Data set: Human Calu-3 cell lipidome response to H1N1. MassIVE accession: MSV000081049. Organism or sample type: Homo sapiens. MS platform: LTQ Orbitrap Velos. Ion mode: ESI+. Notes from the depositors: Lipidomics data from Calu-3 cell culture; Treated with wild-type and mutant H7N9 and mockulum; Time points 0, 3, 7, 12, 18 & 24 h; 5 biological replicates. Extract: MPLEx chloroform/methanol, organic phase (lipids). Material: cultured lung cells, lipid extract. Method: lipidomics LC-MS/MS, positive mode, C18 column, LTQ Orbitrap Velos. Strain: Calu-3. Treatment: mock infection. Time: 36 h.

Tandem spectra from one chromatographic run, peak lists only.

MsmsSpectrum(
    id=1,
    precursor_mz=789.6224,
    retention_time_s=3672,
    Mz=[184.0462,185.0349,432.3778,466.1726,505.2220,507.5912,531.5573,642.5973,643.6656,691.7946,730.6055,780.8528],
    int=[1.00,0.03,0.02,0.03,0.05,0.03,0.03,0.05,0.03,0.07,0.03,0.08]
)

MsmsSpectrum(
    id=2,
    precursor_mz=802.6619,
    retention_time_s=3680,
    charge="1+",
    Mz=[166.0926,183.9839,185.0687,186.0670,509.3156,538.5066,661.8364,759.8447,760.4802,772.7180,773.3790,783.8865,784.8486],
    int=[0.01,1.00,0.19,0.09,0.04,0.04,0.02,0.03,0.02,0.04,0.01,0.02,0.02]
)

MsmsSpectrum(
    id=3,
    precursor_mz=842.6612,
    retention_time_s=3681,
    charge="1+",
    Mz=[184.0024,208.0298,482.2915,491.2760,503.2448,504.0053,532.9706,561.3757,574.5577,586.5010,587.9472,606.6390,691.8221,696.3303,783.7134,784.6251,787.3231,799.7505,809.9001,812.1923,824.7996,825.5865],
    int=[1.00,0.09,0.04,0.04,0.10,0.04,0.08,0.07,0.06,0.05,0.15,0.05,0.05,0.13,0.14,0.04,0.08,0.12,0.09,0.05,0.15,0.12]
)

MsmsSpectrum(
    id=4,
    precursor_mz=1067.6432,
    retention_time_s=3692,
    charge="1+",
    Mz=[126.8940,187.9801,256.1597,279.9254,283.8651,305.8543,306.1958,313.8831,390.0330,406.3866,436.7758,560.0182,686.8708,699.9353,787.3256,843.3931,899.4529,955.5170,1011.5797],
    int=[0.04,0.05,0.04,0.05,0.05,0.05,0.05,0.05,0.07,0.05,0.05,0.05,0.05,0.05,0.18,0.86,1.00,0.90,0.14]
)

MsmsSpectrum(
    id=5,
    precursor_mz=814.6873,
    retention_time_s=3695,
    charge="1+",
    Mz=[184.0286,185.0787,550.4775,621.7233,631.6342,632.7496,633.6929,634.7491,636.8072,650.8010,651.7458,652.7547,754.7412,755.6283,784.8853,796.7728,805.0704],
    int=[1.00,0.14,0.01,0.01,0.02,0.05,0.05,0.09,0.04,0.03,0.04,0.07,0.01,0.07,0.02,0.30,0.01]
)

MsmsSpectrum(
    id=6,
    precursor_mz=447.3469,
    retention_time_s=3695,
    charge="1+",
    Mz=[135.1765,140.1140,141.0814,149.1516,151.1706,167.1339,248.9886,258.9370,287.9812,289.1868,307.1962,313.3215,327.1510,328.3699,355.3828,405.2787,419.2795,429.4186,430.4876,431.1201],
    int=[0.08,0.03,0.56,0.04,0.04,0.05,0.07,0.01,0.09,1.00,0.16,0.03,0.17,0.06,0.13,0.08,0.05,0.14,0.06,0.10]
)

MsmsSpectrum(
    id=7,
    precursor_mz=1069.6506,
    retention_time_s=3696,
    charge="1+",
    Mz=[956.7738,957.6296,1012.9166,1013.7017,1014.9529],
    int=[0.05,0.17,0.19,1.00,0.02]
)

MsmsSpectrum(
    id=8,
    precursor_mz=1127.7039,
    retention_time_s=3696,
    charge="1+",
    Mz=[351.1180,421.3333,498.5000,536.2111,565.8486,595.2621,696.7003,776.0944,779.4323,835.5602,845.5386,947.5457,1007.7937,1030.7336,1065.4756,1069.8357,1081.8995,1087.4316,1099.7413,1100.8680,1109.3534,1110.0961],
    int=[0.20,0.27,0.43,0.22,0.27,0.19,0.24,0.24,0.17,0.14,0.17,0.29,0.22,0.36,0.20,0.66,0.26,0.25,0.34,0.40,1.00,0.29]
)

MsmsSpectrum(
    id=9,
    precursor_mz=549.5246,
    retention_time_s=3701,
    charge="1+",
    Mz=[141.0771,186.1452,195.1453,209.1684,251.2625,263.1719,296.8926,351.2524,359.2419,396.1766,461.1304,462.3924,479.7602,490.2394,493.5127,504.2176,505.3665,526.8727,531.4948,533.4139,540.3130,544.3039],
    int=[0.04,0.09,0.28,0.27,0.23,0.30,0.20,0.12,0.16,0.22,0.25,0.15,0.14,0.15,1.00,0.48,0.34,0.52,0.58,0.39,0.11,0.26]
)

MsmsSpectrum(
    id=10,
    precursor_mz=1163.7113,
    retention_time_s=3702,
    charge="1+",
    Mz=[532.4852,556.4484,572.2167,578.0981,659.6522,675.6604,676.9041,677.8077,732.8684,752.2246,895.7576,909.5974,930.7037,1001.8181,1028.2218,1103.9480,1104.7344,1127.1552,1129.2858,1134.0789,1146.0135,1146.9667],
    int=[0.26,0.27,0.42,0.43,0.82,0.31,1.00,0.89,0.27,0.26,0.43,0.45,0.61,0.32,0.41,0.33,0.54,0.27,0.37,0.26,0.80,0.44]
)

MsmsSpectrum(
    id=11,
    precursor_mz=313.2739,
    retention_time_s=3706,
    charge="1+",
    Mz=[81.0864,85.1143,95.0313,97.0890,108.9801,123.0479,137.1599,139.1125,150.9859,153.0392,155.0710,165.1280,179.1381,187.1352,215.1100,239.1535,257.2106,257.8645,295.2421,296.2538],
    int=[0.13,0.03,0.17,0.08,0.16,0.15,0.08,0.03,0.06,0.02,0.02,0.01,0.04,0.03,0.02,0.95,1.00,0.02,0.07,0.01]
)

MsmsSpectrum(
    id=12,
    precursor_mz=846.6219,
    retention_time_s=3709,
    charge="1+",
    Mz=[95.0855,104.1067,109.1013,120.9660,121.1003,124.9997,146.9816,164.0079,184.0730,185.0766,186.0776,387.2887,464.3429,492.3802,565.5507,641.5858,661.6084,663.5673,683.5968,705.5787,787.5610,790.3355],
    int=[0.01,0.02,0.01,0.02,0.01,0.02,0.35,0.04,1.00,0.09,0.06,0.01,0.01,0.03,0.01,0.10,0.02,0.29,0.02,0.09,0.42,0.01]
)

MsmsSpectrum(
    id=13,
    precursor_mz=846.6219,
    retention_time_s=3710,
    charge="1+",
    Mz=[184.1355,296.2176,453.4836,459.1733,492.5200,592.1625,663.7598,698.6981,705.7532,723.9877,747.6172,748.7351,759.7145,787.6201,788.2295,790.4587,803.6626,816.2941,827.7147,828.8352,837.7504,843.7643],
    int=[0.02,0.02,0.02,0.01,0.04,0.02,0.08,0.02,0.05,0.02,0.03,0.04,0.02,1.00,0.07,0.14,0.02,0.01,0.02,0.04,0.02,0.02]
)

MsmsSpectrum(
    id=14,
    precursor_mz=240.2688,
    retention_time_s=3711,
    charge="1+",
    Mz=[71.0868,111.0904,111.9360,133.0845,139.0387,162.1723,166.1146,177.2256,179.0665,180.0866,181.1602,182.1302,183.2220,192.9809,194.2281,196.1813,197.1252,198.1857,208.2328,212.1827,222.1294,223.1470],
    int=[0.03,0.40,0.04,0.10,0.04,0.04,0.05,0.07,0.03,0.18,0.26,0.05,0.14,0.09,0.10,0.10,0.04,0.09,0.04,0.12,1.00,0.31]
)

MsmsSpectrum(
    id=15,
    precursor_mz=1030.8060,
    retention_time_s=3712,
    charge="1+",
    Mz=[390.0521,426.2227,428.2330,605.6991,723.5514,725.6116,734.4479,784.7230,845.5555,869.4211,907.8025,933.5425,970.3077,971.3031,973.8970,974.7651,986.9200,1001.7047,1012.2313,1012.9124,1013.6531,1025.4081],
    int=[0.23,0.58,0.60,0.23,1.00,0.44,0.19,0.21,0.18,0.17,0.24,0.18,0.17,0.28,0.28,0.55,0.23,0.20,0.29,0.84,0.55,0.23]
)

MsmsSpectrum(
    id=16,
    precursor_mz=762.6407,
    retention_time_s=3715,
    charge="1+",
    Mz=[184.1183,185.9623,198.1526,219.2323,294.2997,339.0955,382.1122,439.4440,466.2955,478.3950,495.4701,511.4053,525.6152,551.1885,617.6768,638.7867,639.6270,650.6223,751.4369],
    int=[1.00,0.04,0.11,0.04,0.20,0.11,0.12,0.07,0.06,0.19,0.06,0.12,0.07,0.08,0.92,0.41,0.72,0.10,0.05]
)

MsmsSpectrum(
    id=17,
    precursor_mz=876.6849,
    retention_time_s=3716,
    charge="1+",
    Mz=[184.1477,304.0736,464.4897,465.4382,492.4613,518.6627,566.8027,592.5862,620.6261,637.8079,638.4332,692.9789,693.6797,753.7230,778.7162,785.3281,789.6075,816.6938,817.6591,818.7281,847.7543,859.0814],
    int=[0.79,0.08,0.16,0.14,0.82,0.09,0.11,0.17,0.08,0.13,0.18,0.27,0.60,0.16,0.10,0.08,0.09,0.15,1.00,0.10,0.11,0.32]
)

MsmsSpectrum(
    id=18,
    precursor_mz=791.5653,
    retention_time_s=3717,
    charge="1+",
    Mz=[184.0230,295.2776,351.1867,371.4020,376.3882,414.3041,580.5659,581.7214,605.8907,606.7328,607.4315,623.7344,650.6179,667.8002,669.9108,693.7693,731.7620,732.4966,753.7322,761.8108,770.2401,773.7239],
    int=[1.00,0.08,0.06,0.07,0.06,0.08,0.09,0.08,0.06,0.16,0.08,0.08,0.15,0.32,0.08,0.19,0.16,0.20,0.08,0.17,0.08,0.07]
)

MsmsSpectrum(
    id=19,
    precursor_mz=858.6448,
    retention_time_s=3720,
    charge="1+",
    Mz=[184.0520,185.0074,385.2616,474.5310,492.4124,494.4437,534.1473,542.4351,548.3041,558.8975,576.5027,675.8098,713.4614,735.6979,771.5438,798.7784,799.5865,801.6520,815.6942,824.0032,840.0460,840.8352],
    int=[0.40,0.02,0.20,1.00,0.02,0.04,0.02,0.03,0.04,0.02,0.04,0.03,0.04,0.03,0.03,0.06,0.13,0.03,0.03,0.02,0.07,0.24]
)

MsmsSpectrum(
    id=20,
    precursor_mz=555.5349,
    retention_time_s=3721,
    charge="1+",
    Mz=[219.1123,315.2568,420.4144,480.2608,495.1435,498.6844,522.3594,535.2950,537.5809,545.5085],
    int=[0.18,0.29,0.55,0.29,0.16,0.13,0.10,0.26,1.00,0.54]
)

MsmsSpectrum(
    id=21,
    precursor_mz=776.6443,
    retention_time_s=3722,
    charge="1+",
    Mz=[184.0333,185.0012,186.1116,591.7374,593.5448,652.8606,733.6846],
    int=[1.00,0.36,0.12,0.04,0.01,0.02,0.02]
)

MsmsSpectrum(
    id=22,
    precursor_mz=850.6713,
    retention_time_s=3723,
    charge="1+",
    Mz=[184.0532,492.5636,564.6450,666.9496,667.7794,709.7742,752.6854,763.5227,790.9640,791.7001,792.5658,807.8748,820.1296],
    int=[1.00,0.03,0.04,0.02,0.03,0.09,0.05,0.02,0.12,0.84,0.02,0.02,0.02]
)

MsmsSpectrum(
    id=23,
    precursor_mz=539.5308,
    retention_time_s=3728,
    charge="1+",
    Mz=[163.1300,226.2439,229.1621,255.1446,269.1775,298.3453,299.3576,329.3801,385.4355,441.4514,465.4580,472.6778,493.4807,521.5427],
    int=[0.21,0.72,0.32,0.84,0.59,0.52,0.48,0.96,0.43,0.72,1.00,0.23,0.28,0.48]
)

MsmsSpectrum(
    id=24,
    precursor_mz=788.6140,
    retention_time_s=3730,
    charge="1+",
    Mz=[184.0691,396.3812,463.2249,464.2483,504.3593,505.3897,552.8660,662.2722,664.7512,691.5951,729.8405,732.3430,733.2507,771.1692],
    int=[0.76,0.05,0.04,0.04,0.04,0.11,0.09,0.07,0.13,0.06,0.07,1.00,0.20,0.05]
)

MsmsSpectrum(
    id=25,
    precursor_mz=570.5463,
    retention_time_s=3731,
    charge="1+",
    Mz=[347.3761,430.2481,524.4728,539.1675,552.4105],
    int=[0.26,0.49,1.00,0.22,0.34]
)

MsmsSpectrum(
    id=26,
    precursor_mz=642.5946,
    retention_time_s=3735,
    Mz=[313.2840,314.3710,339.2557,340.3020,342.3494,343.3220,367.4080,368.3879,369.3982,383.3784,389.2783,397.3342,453.4229,481.4335,537.5972,565.6481,606.6255,607.5895,623.6894,624.5963,625.5841,626.5343],
    int=[0.12,0.28,0.08,0.17,0.17,0.13,0.09,0.18,0.13,0.04,0.07,0.04,0.04,0.07,0.06,0.07,0.05,0.85,0.06,0.86,1.00,0.06]
)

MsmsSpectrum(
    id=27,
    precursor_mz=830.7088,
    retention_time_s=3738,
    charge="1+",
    Mz=[184.0599,414.4273,424.3110,464.2791,489.3507,490.3310,492.4263,517.4108,518.1891,519.5177,546.7081,566.5074,598.1505,647.6971,680.5054,689.7435,707.6917,733.7345,772.8843,787.5933,812.8984,813.8257],
    int=[0.64,0.14,0.11,0.27,0.43,0.10,0.26,0.57,0.21,0.19,0.10,0.16,0.10,0.09,0.10,0.10,0.35,0.18,0.13,1.00,0.75,0.21]
)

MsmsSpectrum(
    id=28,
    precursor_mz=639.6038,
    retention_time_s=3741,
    Mz=[184.1158,239.2662,283.3385,311.3852,355.4381,387.3254,396.4672,401.3509,415.5057,530.8828,555.4434,579.6277,604.7279,621.6435,622.5552,637.5535],
    int=[0.12,0.09,0.28,0.22,0.06,1.00,0.05,0.11,0.11,0.06,0.10,0.07,0.14,0.51,0.05,0.05]
)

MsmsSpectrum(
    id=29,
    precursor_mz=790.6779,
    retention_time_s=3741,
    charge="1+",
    Mz=[183.9646,486.7452,505.3114,506.4015,520.2699,666.8282,692.4393,731.7217,733.6276,737.2510,772.9001],
    int=[0.41,0.28,0.22,0.28,0.23,1.00,0.82,0.69,0.53,0.47,0.95]
)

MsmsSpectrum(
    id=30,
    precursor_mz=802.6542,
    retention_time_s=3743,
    Mz=[184.0108,184.9872,186.0655,490.3906,538.1390,561.6234,570.6539,588.8130,661.6866,743.6267,759.5643,784.7841,793.3049],
    int=[1.00,0.20,0.06,0.03,0.01,0.01,0.01,0.01,0.03,0.01,0.03,0.13,0.01]
)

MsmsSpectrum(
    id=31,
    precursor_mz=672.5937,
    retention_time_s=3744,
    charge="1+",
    Mz=[293.1794,311.2378,333.3355,361.3558,385.3329,387.3981,389.3914,390.2920,459.3354,637.6889,654.7589,655.6467],
    int=[0.09,0.27,0.05,0.08,0.06,0.05,0.12,0.08,0.07,0.26,0.20,1.00]
)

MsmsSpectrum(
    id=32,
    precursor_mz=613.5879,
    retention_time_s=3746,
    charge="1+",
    Mz=[155.1482,225.1351,263.2415,264.2359,265.2824,273.2035,281.2865,297.1931,299.3158,315.3450,331.1873,353.3770,356.1031,357.2528,358.0605,371.3198,373.3616,556.5667,557.4512,578.4374,595.5836,596.4888],
    int=[0.11,0.13,0.12,0.36,0.25,0.13,0.54,1.00,0.15,0.23,0.08,0.09,0.23,0.22,0.34,0.47,0.37,0.09,0.12,0.08,0.47,0.11]
)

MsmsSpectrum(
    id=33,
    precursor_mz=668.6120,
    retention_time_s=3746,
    Mz=[95.0851,266.2841,283.2632,284.2948,302.3033,311.2944,328.1785,339.2870,340.2927,368.3190,384.3839,632.6334,633.5646,650.6447,668.6168],
    int=[0.01,0.14,0.12,0.21,0.02,0.12,0.01,0.01,0.01,0.02,0.08,0.06,0.01,1.00,0.08]
)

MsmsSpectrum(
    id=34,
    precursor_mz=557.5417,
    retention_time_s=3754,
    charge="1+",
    Mz=[151.1437,158.0241,265.3179,290.7732,363.3028,403.3287,411.3727,441.1440,537.4660,539.6420],
    int=[0.18,0.04,0.08,0.04,0.11,0.14,0.13,0.10,0.30,1.00]
)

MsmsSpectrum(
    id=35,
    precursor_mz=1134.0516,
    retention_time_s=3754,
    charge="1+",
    Mz=[390.2300,464.2344,591.3766,598.0288,642.4465,659.6680,686.7871,761.4971,873.5847,877.6871,888.9143,892.7504,900.5646,971.8871,1026.2010,1046.5004,1049.7528,1051.6549,1092.5431,1098.0540,1115.9271,1124.9528],
    int=[0.21,0.15,0.17,0.18,0.30,0.19,0.26,0.18,0.43,0.20,0.17,0.26,0.21,0.18,0.34,0.28,0.43,0.19,0.16,0.32,1.00,0.68]
)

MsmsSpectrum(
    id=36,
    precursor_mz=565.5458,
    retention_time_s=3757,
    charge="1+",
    Mz=[124.1051,135.0466,149.1204,150.1684,163.2065,178.1870,191.2179,193.1969,206.2539,209.2292,219.2312,239.2019,265.2531,289.2761,290.2460,291.2927,297.3239,298.3192,299.2972,307.3148,308.3773,309.3235],
    int=[0.12,0.11,0.08,0.11,0.08,0.16,0.09,0.10,0.07,0.08,0.09,0.09,0.09,0.29,0.34,0.32,0.08,0.12,0.12,0.43,1.00,0.67]
)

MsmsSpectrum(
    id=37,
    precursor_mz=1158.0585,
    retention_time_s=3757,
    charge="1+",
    Mz=[313.1466,353.2402,522.3904,566.8389,785.9033,796.7234,812.9110,901.7014,996.8920,1041.2972,1092.0442,1097.8071,1115.4614,1125.6587,1126.8055,1140.4983],
    int=[0.30,0.13,0.26,0.29,0.56,0.25,0.26,0.32,0.22,0.10,0.21,0.26,0.21,0.27,0.12,1.00]
)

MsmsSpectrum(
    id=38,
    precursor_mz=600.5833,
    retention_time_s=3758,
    Mz=[92.8950,95.0860,133.0860,165.8410,214.2433,252.2680,286.0690,296.9271,336.7229,337.7909,365.9319,378.3740,433.1377,449.4767,525.4352,583.5790,597.2058],
    int=[0.02,0.03,0.02,0.01,0.02,1.00,0.01,0.01,0.01,0.01,0.02,0.03,0.02,0.01,0.02,0.03,0.01]
)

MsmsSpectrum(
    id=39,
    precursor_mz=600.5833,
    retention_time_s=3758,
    Mz=[184.2199,185.0977,252.1899,264.2587,289.2975,301.3721,302.2786,312.2177,331.2640,347.4067,377.1227,389.4505,390.4805,392.4631,418.3511,432.7006,475.4720,486.0860,527.6240,530.4539,582.6445,583.6164],
    int=[0.04,0.08,1.00,0.05,0.05,0.04,0.04,0.04,0.08,0.04,0.06,0.04,0.07,0.06,0.07,0.04,0.04,0.05,0.06,0.05,0.07,0.28]
)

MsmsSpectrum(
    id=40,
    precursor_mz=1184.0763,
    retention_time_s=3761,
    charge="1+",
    Mz=[296.1513,498.1625,602.8344,758.7819,765.7428,814.5750,915.8687,942.4773,951.8658,1001.7455,1004.5687,1014.3107,1070.9100,1122.8339,1123.9421,1126.0703,1131.0725,1134.4011],
    int=[0.41,0.34,0.12,0.16,0.59,0.20,0.17,0.54,0.21,0.71,0.47,0.68,0.52,1.00,0.79,0.67,0.33,0.86]
)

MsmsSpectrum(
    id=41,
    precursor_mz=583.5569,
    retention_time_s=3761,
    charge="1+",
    Mz=[221.1976,233.2709,241.2543,269.2329,271.2634,313.2671,314.3603,315.3025,317.1950,339.3598,340.3243,341.3570,451.3076,564.6215,565.5847,566.3515],
    int=[0.01,0.02,0.03,0.01,0.01,0.12,0.26,0.19,0.02,0.03,0.04,0.02,0.01,0.05,1.00,0.04]
)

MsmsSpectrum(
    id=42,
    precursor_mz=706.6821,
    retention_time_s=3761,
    Mz=[157.8396,168.0498,179.8370,184.0730,185.0764,199.2473,204.0017,448.4232,453.2152,454.2202,579.3563,580.3611,598.1183,622.0832],
    int=[0.01,0.01,0.01,1.00,0.02,0.01,0.01,0.01,0.02,0.03,0.02,0.11,0.01,0.01]
)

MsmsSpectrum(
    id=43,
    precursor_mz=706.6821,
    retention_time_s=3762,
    Mz=[184.0691,184.8458,317.2875,380.4110,383.3147,453.3189,454.2172,512.9281,568.4832,579.5438,580.3444,581.4045,583.6116,617.5360,619.7122,634.0265,646.5994,647.4171,672.6919,680.8420,689.5974,690.4292],
    int=[0.12,0.03,0.03,0.03,0.03,0.03,0.07,0.04,0.06,0.31,1.00,0.62,0.04,0.03,0.03,0.03,0.03,0.03,0.03,0.04,0.15,0.08]
)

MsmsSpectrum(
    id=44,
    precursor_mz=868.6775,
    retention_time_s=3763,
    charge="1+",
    Mz=[183.9724,207.9748,306.0604,464.4352,489.4454,490.4501,492.4289,530.9706,543.3038,544.3423,601.5845,604.2999,661.7522,683.7935,770.7440,781.6362,786.5946,787.5696,808.6378,809.7002,850.0243,850.7485],
    int=[1.00,0.08,0.02,0.04,0.02,0.05,0.03,0.02,0.02,0.03,0.09,0.02,0.06,0.06,0.04,0.09,0.52,0.04,0.06,0.15,0.06,0.06]
)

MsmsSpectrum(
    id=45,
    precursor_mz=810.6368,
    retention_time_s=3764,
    Mz=[247.2610,384.4423,618.7948,627.6526,630.6821,631.4706,632.8186,648.7653,751.6852,792.8617],
    int=[0.01,0.03,0.04,0.03,1.00,0.02,0.09,0.49,0.19,0.04]
)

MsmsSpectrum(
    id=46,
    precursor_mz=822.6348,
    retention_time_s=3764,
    Mz=[184.0141,352.4149,498.3317,617.8318,639.6817,640.4539,641.9401,642.9064,644.7125,660.7441,699.6375,724.6609,763.6299,764.5918,779.6497,803.5784],
    int=[0.02,0.01,0.01,0.03,0.05,0.01,0.02,0.02,0.02,0.05,0.03,0.04,1.00,0.03,0.03,0.01]
)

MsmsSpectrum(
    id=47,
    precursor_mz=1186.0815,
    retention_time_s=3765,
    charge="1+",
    Mz=[605.6716,625.4264,632.4611,779.5964,785.7196,802.4800,822.6412,835.6840,836.7482,839.1174,884.6483,987.9421,1024.9132,1027.3209,1040.7297,1071.9166,1126.3958,1127.0342,1146.7242,1150.4836,1168.1040,1177.3988],
    int=[0.25,0.36,0.23,0.47,0.71,0.25,0.23,0.32,0.27,0.26,0.43,0.26,0.46,0.23,0.24,0.22,0.31,0.36,0.39,0.50,1.00,0.26]
)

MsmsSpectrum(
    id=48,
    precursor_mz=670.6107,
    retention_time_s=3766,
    Mz=[670.2708,670.3190,670.4351,670.4679,670.6104],
    int=[0.01,0.01,0.01,0.01,1.00]
)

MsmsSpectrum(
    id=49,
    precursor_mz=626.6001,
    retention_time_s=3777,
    Mz=[302.1965,326.1610,361.2381,362.4052,383.2511,394.2128,443.2587,507.4657,543.0467,552.4835,561.7967,566.3339,568.5308,577.4016,579.4042,582.4603,585.1034,590.3207,591.6070,608.5796,609.6488,610.4809],
    int=[0.20,0.11,0.10,0.15,0.13,0.22,0.10,0.14,0.10,0.11,0.15,0.09,0.14,0.18,0.11,0.15,0.16,0.13,0.11,0.52,1.00,0.13]
)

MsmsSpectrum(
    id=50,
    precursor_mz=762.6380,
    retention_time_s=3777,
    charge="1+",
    Mz=[184.0644,185.0883,239.0491,345.3069,365.1386,368.3282,452.4392,488.4104,510.3543,511.1919,535.1363,580.9949,617.7045,618.4450,621.8169,638.7137,639.6328,640.9304,664.3903,717.9659,744.7747],
    int=[0.24,0.07,0.14,0.11,0.07,0.07,0.10,0.09,0.06,0.07,0.05,0.05,1.00,0.09,0.19,0.08,0.68,0.13,0.06,0.08,0.14]
)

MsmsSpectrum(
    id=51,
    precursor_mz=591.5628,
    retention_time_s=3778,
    Mz=[123.0493,137.0655,149.0936,155.2038,180.1810,191.1475,192.2394,251.2820,266.2715,267.2305,279.1600,289.3029,290.3268,291.3384,307.2888,308.3534,309.2154,342.3547,499.6865,561.3508,573.0454,573.6972],
    int=[0.15,0.18,0.17,0.15,0.19,0.11,0.14,0.13,0.13,0.27,0.11,0.36,0.27,0.28,0.95,1.00,0.74,0.12,0.13,0.16,0.31,0.29]
)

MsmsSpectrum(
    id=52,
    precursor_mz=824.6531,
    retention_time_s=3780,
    Mz=[184.0289,484.2064,492.3982,558.4648,560.3300,619.8241,632.8656,641.7785,644.7690,662.9365,683.6831,701.8369,734.2623,764.7496,765.6389,766.9093,781.7274,782.5199,794.7034,806.9856,815.7283],
    int=[0.40,0.01,0.01,0.01,0.02,0.01,0.02,0.06,0.10,0.03,0.08,0.02,0.01,0.19,1.00,0.03,0.16,0.02,0.04,0.03,0.01]
)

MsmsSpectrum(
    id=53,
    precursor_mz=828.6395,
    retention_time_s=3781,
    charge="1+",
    Mz=[184.0096,185.0480,186.0452,643.8439,687.6816,689.0085,810.8551],
    int=[0.40,0.02,0.03,0.01,1.00,0.01,0.03]
)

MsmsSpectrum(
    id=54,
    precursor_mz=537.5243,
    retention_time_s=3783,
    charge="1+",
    Mz=[99.0866,123.1014,128.0861,155.1447,221.2725,225.2730,239.3005,263.2723,285.9657,297.3597,309.3675,359.3325,383.1371,400.1459,413.1667,415.9807,481.2126,491.3644,516.2532,519.2712,520.2521,529.2065],
    int=[0.10,0.26,0.10,0.43,0.16,1.00,0.14,0.43,0.19,0.12,0.21,0.09,0.19,0.26,0.12,0.36,0.11,0.25,0.14,0.48,0.58,0.19]
)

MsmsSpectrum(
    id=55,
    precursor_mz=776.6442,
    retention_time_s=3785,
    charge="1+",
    Mz=[166.1505,184.0304,185.0094,186.0870,493.4645,512.4631,591.5691,592.9186,593.6008,652.8143,758.6976],
    int=[0.02,1.00,0.28,0.12,0.02,0.01,0.02,0.02,0.02,0.04,0.02]
)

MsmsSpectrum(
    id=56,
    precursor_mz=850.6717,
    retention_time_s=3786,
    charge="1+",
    Mz=[184.0804,492.5863,554.4875,565.6247,591.5413,643.6276,644.7449,667.6283,671.2911,688.7960,709.7732,727.6722,747.5635,752.7469,764.6846,790.9905,791.7725,792.6887,807.7665,827.6718,832.7300,841.1932],
    int=[0.41,0.07,0.02,0.02,0.02,0.03,0.02,0.07,0.02,0.02,0.62,0.22,0.01,0.02,0.01,0.05,0.53,0.02,1.00,0.02,0.02,0.04]
)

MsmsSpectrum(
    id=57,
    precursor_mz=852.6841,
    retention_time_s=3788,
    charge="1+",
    Mz=[183.9876,185.0282,269.1503,566.0432,570.2476,605.5126,667.6006,669.6238,711.8252,713.5182,729.5804,754.7700,793.0280,793.8069,794.7191,802.1096,809.5795,823.1234,834.5732,835.6241,843.3889,844.4686],
    int=[1.00,0.10,0.07,0.07,0.06,0.08,0.08,0.12,0.26,0.05,0.10,0.06,0.18,0.97,0.07,0.07,0.47,0.07,0.06,0.09,0.07,0.05]
)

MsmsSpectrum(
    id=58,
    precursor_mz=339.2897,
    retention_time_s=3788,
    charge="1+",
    Mz=[109.1096,121.1312,123.0716,127.1643,135.1211,137.0958,139.1396,151.1488,165.1987,167.2089,175.1412,187.2250,191.1340,205.1946,227.1099,237.2645,247.2108,251.2425,260.1737,265.2908,321.3846,339.2851],
    int=[0.10,0.04,0.03,0.01,0.11,0.02,0.02,0.06,0.04,0.03,0.02,0.03,0.02,0.03,0.02,0.03,0.21,0.03,0.02,0.44,0.12,1.00]
)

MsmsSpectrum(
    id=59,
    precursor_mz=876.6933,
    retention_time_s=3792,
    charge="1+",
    Mz=[184.0034,464.4521,492.5386,493.5148,591.6519,592.6960,619.3505,638.5162,693.6794,735.7635,753.7365,816.7278,817.7184,818.8719,833.6562,834.4451,844.9291,846.8765,847.7897,858.1198,858.8604,859.7867],
    int=[0.94,0.07,0.28,0.10,0.07,0.12,0.07,0.10,0.29,0.75,0.09,0.11,1.00,0.17,0.86,0.09,0.06,0.08,0.10,0.09,0.22,0.13]
)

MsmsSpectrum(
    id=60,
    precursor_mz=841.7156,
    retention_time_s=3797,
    Mz=[184.0295,184.8500,305.0854,421.2659,464.4194,512.2285,532.5192,584.6945,656.6415,658.8569,700.8230,718.6429,743.6626,780.8306,781.7179,782.7001,783.8003,797.8514,798.8071,813.2491,823.7478,832.9436],
    int=[1.00,0.03,0.02,0.02,0.06,0.02,0.02,0.02,0.04,0.02,0.05,0.02,0.02,0.03,0.02,0.20,0.07,0.04,0.04,0.03,0.33,0.02]
)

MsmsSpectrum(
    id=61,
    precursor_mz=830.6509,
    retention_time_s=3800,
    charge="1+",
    Mz=[183.9720,185.0321,645.7338,687.7130,688.7092,689.7031,690.4597,771.6752,787.6534,812.8417],
    int=[0.16,0.01,0.03,0.06,0.12,1.00,0.02,0.01,0.06,0.03]
)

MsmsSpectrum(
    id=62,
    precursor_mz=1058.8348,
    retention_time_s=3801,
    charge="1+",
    Mz=[330.8916,390.0511,428.2431,505.8520,634.7943,723.6864,751.9236,755.7983,796.9314,815.8147,885.9854,930.8762,935.7437,947.0060,974.9569,999.1438,999.8323,1001.6593,1020.7826,1022.1628,1022.9386,1040.8876],
    int=[0.11,0.52,0.14,0.12,0.14,0.14,0.11,0.11,0.10,0.10,0.12,0.11,0.14,0.11,0.15,0.18,0.16,0.19,0.39,0.20,0.66,1.00]
)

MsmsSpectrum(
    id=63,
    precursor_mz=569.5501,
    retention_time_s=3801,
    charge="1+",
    Mz=[287.8906,305.0368,315.0338,331.3173,405.2790,410.4194,431.4025,443.8249,460.9557,485.1058,499.4236,527.0414,533.4291,546.0948,551.7422,553.1027,559.1581,560.0183,565.3594],
    int=[0.31,0.61,0.33,0.20,0.38,0.33,0.62,0.30,0.19,0.52,0.19,0.36,0.21,0.69,0.19,0.31,0.27,0.94,1.00]
)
